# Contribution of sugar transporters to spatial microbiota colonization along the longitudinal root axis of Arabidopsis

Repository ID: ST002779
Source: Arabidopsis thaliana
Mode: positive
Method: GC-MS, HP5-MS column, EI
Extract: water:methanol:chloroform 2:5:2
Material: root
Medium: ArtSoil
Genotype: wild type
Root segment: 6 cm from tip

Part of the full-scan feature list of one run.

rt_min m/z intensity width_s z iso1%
7.01 75.029 4.1e5 2 - -
7.01 205.097 3.3e5 1 1 18
7.01 100.022 3.3e5 1 1 9
7.01 131.036 2.9e5 1 - -
7.01 190.074 2.9e5 1 1 16
7.01 160.026 2.8e5 1 1 14
7.01 146.082 2.8e5 1 - -
7.01 86.043 2.7e5 1 1 8
7.01 74.048 2.5e5 1 - -
7.01 89.042 2.1e5 1 1 9
7.01 134.051 1.8e5 1 - -
7.01 72.038 1.6e5 1 - -
7.01 162.090 1.5e5 1 - -
7.01 71.991 1.4e5 1 - -
7.01 132.033 1.2e5 1 - -
7.01 103.045 1.1e5 1 - -
7.01 135.046 1.0e5 1 - -
7.01 69.975 9.2e4 1 1 7
7.01 174.042 8.7e4 1 - -
7.01 150.053 7.9e4 1 - -
7.01 119.035 6.7e4 1 1 14
7.01 86.006 6.3e4 1 - -
7.01 163.070 5.5e4 1 - -
7.01 117.019 5.2e4 1 - -
7.01 115.004 4.5e4 1 - -
7.01 151.045 3.8e4 1 1 14
7.01 61.016 3.7e4 1 - -
7.01 66.022 3.4e4 2 - -
7.01 60.032 3.3e4 1 - -
7.01 130.055 3.2e4 1 - -
7.01 76.028 3.2e4 2 - -
7.03 268.997 4.1e4 1 - -
7.04 355.073 2.7e5 1 1 33
7.04 267.001 2.2e5 1 - -
7.04 268.001 5.5e4 1 - -
7.05 142.069 3.6e4 2 1 13
7.15 86.097 4.2e4 1 1 6
7.34 180.086 4.4e4 1 1 15
7.40 281.054 2.8e5 1 1 26
7.40 147.067 1.9e5 2 1 15
7.40 73.048 1.1e5 2 - -
7.40 369.126 9.8e4 1 1 37
7.40 86.097 3.9e4 1 1 6
7.40 265.022 3.3e4 1 1 24
7.44 241.050 3.8e5 1 1 16
7.44 163.062 6.7e4 1 1 15
7.44 133.050 3.4e4 1 - -
7.44 211.030 3.1e4 1 - -
7.55 74.048 8.0e4 1 - -
7.55 73.048 8.7e5 1 - -
7.55 132.085 6.7e5 1 1 11
7.55 89.042 1.2e5 1 1 9
7.80 228.069 1.2e6 1 1 14
7.80 73.048 1.1e6 1 1 8
7.80 110.023 5.1e5 1 1 4
7.80 184.042 5.0e5 1 1 10
7.80 134.045 4.5e5 1 1 10
7.80 77.023 4.0e5 1 1 9
7.80 68.996 1.6e5 1 - -
7.80 136.025 9.5e4 1 1 5
7.80 285.090 7.6e4 1 1 16
7.80 118.049 4.1e4 1 1 11
7.84 281.054 4.9e4 1 1 27
7.87 144.121 4.9e4 1 1 14
8.04 281.054 2.5e5 1 1 26
8.04 73.048 1.1e5 2 - -
8.04 369.125 7.9e4 1 1 37
8.04 149.057 3.5e4 2 - -
8.04 147.067 2.8e5 2 1 15
8.04 189.089 4.7e4 1 1 17
8.16 73.048 8.7e4 2 1 9
8.19 179.054 9.1e4 1 1 15
8.19 135.063 6.1e4 1 1 14
8.19 105.034 4.8e4 1 1 8
8.19 77.036 4.3e4 1 - -
8.29 175.150 3.9e4 2 1 14
8.32 73.048 6.4e4 3 - -
8.32 116.054 6.2e4 1 - -
8.32 132.085 4.1e4 1 1 11
8.39 84.082 4.4e4 2 1 6
8.44 174.115 1.9e5 1 1 18
8.45 73.048 8.3e4 2 1 9
8.53 147.068 1.5e6 1 1 17
8.53 205.108 4.9e5 1 1 20
8.53 117.037 3.5e5 1 1 9
8.53 149.055 2.6e5 1 - -
8.53 218.117 1.8e5 1 1 22
8.53 191.090 1.5e5 1 1 18
8.53 103.058 1.2e5 1 1 9
8.53 204.101 9.1e4 1 - -
8.53 134.015 9.0e4 1 - -
8.53 203.094 8.7e4 1 - -
8.53 89.043 7.8e4 1 1 8
8.53 134.046 6.4e4 1 - -
8.53 129.074 6.1e4 1 - -
8.53 119.030 6.0e4 1 1 12
8.53 72.040 4.5e4 1 - -
8.53 217.109 4.3e4 1 - -
8.53 190.025 3.7e4 1 - -
8.53 206.055 3.6e4 1 - -
8.53 105.017 3.3e4 1 - -
8.53 150.053 3.2e4 1 - -
8.53 210.026 3.1e4 1 - -
8.53 163.063 3.1e4 2 1 17
8.53 101.042 3.1e4 1 - -
8.53 300.077 5.0e6 1 - -
8.53 73.049 4.8e6 1 1 9
8.53 314.099 3.7e6 1 1 27
8.53 301.074 2.9e6 1 1 19
8.53 283.044 1.4e6 1 1 24
8.53 207.036 8.9e5 1 - -
8.53 225.055 8.2e5 1 1 17
8.53 191.005 6.9e5 1 - -
8.53 133.016 6.1e5 1 - -
8.53 192.993 6.0e5 1 - -
8.53 211.004 5.9e5 1 - -
8.53 133.047 4.4e5 1 - -
8.53 151.035 3.4e5 1 1 9
8.53 75.036 3.0e5 1 - -
8.53 131.036 2.8e5 1 1 14
8.53 134.998 2.6e5 1 - -
8.53 227.041 2.0e5 1 - -
8.53 208.036 1.8e5 1 - -
8.53 115.005 1.8e5 1 1 14
8.53 189.024 1.8e5 1 - -
8.53 209.028 1.8e5 1 - -
8.53 205.056 1.6e5 1 - -
8.53 298.067 1.4e5 1 - -
8.53 192.005 1.4e5 1 - -
8.53 180.958 1.3e5 1 - -
8.53 269.027 1.3e5 1 1 22
8.53 221.087 1.2e5 1 - -
8.53 267.012 1.2e5 1 1 25
8.53 194.999 1.1e5 1 1 14
8.53 193.993 1.1e5 1 - -
8.53 118.999 9.5e4 1 - -
8.53 212.005 8.9e4 1 - -
8.53 136.979 8.6e4 1 - -
8.53 255.010 7.4e4 1 1 21
8.53 120.987 7.4e4 1 - -
8.53 102.969 7.2e4 1 - -
8.53 252.996 6.8e4 1 - -
8.53 164.972 6.0e4 1 - -
8.53 176.997 5.8e4 1 - -
8.53 61.013 5.7e4 1 - -
8.53 178.979 5.7e4 1 - -
8.53 77.014 5.6e4 1 - -
8.53 313.090 5.4e4 1 - -
8.53 103.000 5.1e4 1 - -
8.53 182.970 4.8e4 1 - -
8.53 213.002 4.8e4 1 1 11
8.53 162.972 4.2e4 1 - -
8.53 104.982 3.8e4 1 - -
8.53 153.016 3.2e4 1 - -
8.53 135.997 3.0e4 1 - -
8.53 196.990 3.0e4 1 - -
8.74 73.047 9.0e4 2 - -
8.74 130.069 3.1e4 1 - -
8.89 174.113 1.1e5 1 1 18
8.91 147.066 2.3e5 2 1 14
8.97 341.018 9.1e5 1 1 35
8.97 73.047 4.1e5 2 1 8
8.97 429.088 4.8e5 1 1 42
8.97 324.986 2.5e5 1 1 31
9.01 140.032 1.2e5 1 1 4
9.01 151.061 7.0e4 1 1 11
9.01 200.072 5.4e4 1 1 12
9.01 82.066 4.6e4 1 - -
9.01 77.022 4.5e4 2 - -
9.16 73.047 1.3e5 2 1 8
9.16 189.076 5.7e4 1 1 21
9.16 292.134 4.7e4 1 1 27
9.38 73.048 6.3e4 2 - -
9.38 117.037 5.9e4 1 1 9
9.38 215.146 5.2e4 1 1 16
9.38 97.101 1.0e5 1 1 9
9.38 127.112 9.0e4 1 1 14
9.38 145.122 7.1e4 1 1 10
9.38 115.112 5.4e4 1 1 8
9.38 69.070 5.2e4 1 1 10
9.48 204.125 4.9e5 1 1 19
9.48 73.047 3.1e5 1 1 9
9.48 218.104 2.7e5 1 1 18
9.48 147.066 1.3e5 2 1 14
9.48 188.093 8.0e4 1 - -
9.48 100.058 5.8e4 1 1 13
9.48 116.053 4.5e4 1 - -
9.48 278.143 3.8e4 1 1 25
9.77 73.047 3.9e5 1 1 9
9.77 219.113 2.2e5 1 1 21
9.77 218.135 1.8e5 1 - -
9.77 147.066 1.2e5 2 1 17
9.77 291.150 1.1e5 1 - -
9.77 117.073 8.4e4 1 1 11
9.77 101.065 7.5e4 1 1 11
9.77 292.155 7.1e4 1 - -
9.77 128.089 3.8e4 1 - -
9.77 100.057 3.1e4 1 - -
9.87 73.047 8.6e4 2 1 8
9.87 221.085 8.1e4 1 1 23
